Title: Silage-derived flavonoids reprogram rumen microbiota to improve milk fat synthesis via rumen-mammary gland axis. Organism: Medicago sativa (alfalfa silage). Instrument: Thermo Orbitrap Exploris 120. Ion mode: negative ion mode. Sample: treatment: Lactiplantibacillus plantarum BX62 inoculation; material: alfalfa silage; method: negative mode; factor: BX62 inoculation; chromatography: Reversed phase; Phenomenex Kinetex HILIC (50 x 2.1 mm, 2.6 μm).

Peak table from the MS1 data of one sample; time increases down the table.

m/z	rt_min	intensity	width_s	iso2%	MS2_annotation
559.4708	5.19	1.6e8	2	8
390.2994	5.19	1.0e8	2	4
311.1672	5.19	2.9e7	6	4
476.2762	5.19	1.9e7	4	5	C23H43NO7P-
745.4993	5.19	1.5e7	3	-	PG 34:2, C40H75O10P [M-H]-
819.5271	5.19	1.5e7	4	-
817.4997	5.19	1.3e7	4	-
295.2264	5.20	4.2e7	4	2	FA 18:2;O, C18H32O3 [M-H]-
315.2081	5.20	3.1e7	3	32
543.2822	5.21	1.3e7	9	6
269.2110	5.21	1.0e7	5	-	C16H29O3-
257.2111	5.23	3.1e7	5	-	C15H29O3-
241.2162	5.24	6.0e7	2	1	C15H29O2-
305.2473	5.25	9.0e6	2	-
253.2161	5.27	7.1e7	3	2
645.1276	5.27	8.7e7	3	73
672.1464	5.27	4.6e7	3	43
313.0770	5.27	1.5e7	2	12
428.2919	5.33	1.3e7	2	32
307.2032	5.34	3.9e7	5	30
392.3151	5.34	1.5e7	3	5	C24H42NO3-
424.2838	5.34	1.4e7	4	5	C27H38NO3-
664.5495	5.35	9.9e6	2	9
271.2265	5.35	5.8e8	3	2
543.4607	5.35	1.7e8	3	7	C32H63O6-
255.2318	5.35	1.6e8	3	1
269.1301	5.35	3.4e7	7	2
511.4711	5.35	2.9e7	2	7	C32H63O4-
685.4783	5.36	8.8e7	3	25	C38H70O8P-
745.4993	5.36	2.9e7	3	-	PG 34:2, C40H75O10P [M-H]-
713.5093	5.36	2.3e7	3	-
711.4939	5.36	1.9e7	3	-
719.4838	5.36	1.5e7	3	-	PG 32:1, C38H73O10P [M-H]-
957.7122	5.36	1.5e7	3	-
747.5139	5.36	1.5e7	3	14
793.5106	5.36	1.2e7	4	16	SQDG 32:0, C41H78O12S [M-H]-
355.1564	5.36	9.0e6	3	-
815.4945	5.37	1.6e8	4	16
819.5271	5.37	2.8e7	4	17
837.4792	5.37	1.3e7	4	-
839.4938	5.37	9.1e6	4	-
715.5238	5.37	8.9e6	3	12
537.4867	5.37	9.4e6	2	8
281.2472	5.38	4.2e7	4	2
327.2890	5.43	1.4e7	4	3	C20H39O3-
499.2561	5.43	8.7e6	8	4
746.1649	5.44	3.4e7	3	52
719.1459	5.45	5.2e7	3	84
368.3152	5.50	1.1e7	3	3	C22H42NO3-
404.2919	5.50	1.0e7	3	30
325.1828	5.54	2.0e7	12	5
631.4879	5.57	1.3e7	4	9
728.4745	5.57	1.2e7	4	16
604.4689	5.59	3.2e7	5	33
293.1779	5.60	2.7e7	11	4
283.2630	5.61	2.0e7	3	2
517.2788	5.61	1.3e7	9	6	C29H41O8-
793.1647	5.62	3.2e7	3	92
820.1834	5.62	2.0e7	3	59
395.2241	5.65	9.4e6	2	5
555.2824	5.67	9.3e6	14	-	C25H47O11S-
629.3341	5.67	9.3e6	11	-
101.9333	5.72	1.3e7	20	-
655.3497	5.75	9.4e6	9	-
158.9747	5.78	1.9e8	21	-
100.9332	5.78	1.4e8	20	-
159.9747	5.78	1.8e7	21	-
101.9333	5.78	1.6e7	10	-
156.9804	5.78	9.3e6	20	-
685.4785	5.79	5.4e7	7	26	C38H70O8P-
713.5107	5.79	1.8e7	7	-	*OCC(COP(=O)(O)OC)O* with * = 2 chains, 36:2 in total, C40H75O8P [M-H]-
134.8940	5.79	1.6e7	4	-
339.1983	5.79	1.4e7	9	4
711.4942	5.79	1.1e7	7	-
271.2268	5.87	3.2e7	4	2	C16H31O3-
89.0241	5.87	2.3e7	6	-	C3H5O3-
279.2318	5.88	2.1e7	5	2
89.0241	5.89	2.3e7	2	-	C3H5O3-
141.0163	5.90	1.7e7	2	-
299.2580	5.91	2.4e7	6	2
277.2162	5.91	3.4e7	5	-
141.0163	5.95	5.5e7	5	-
89.0241	5.98	2.4e7	5	-	C3H5O3-
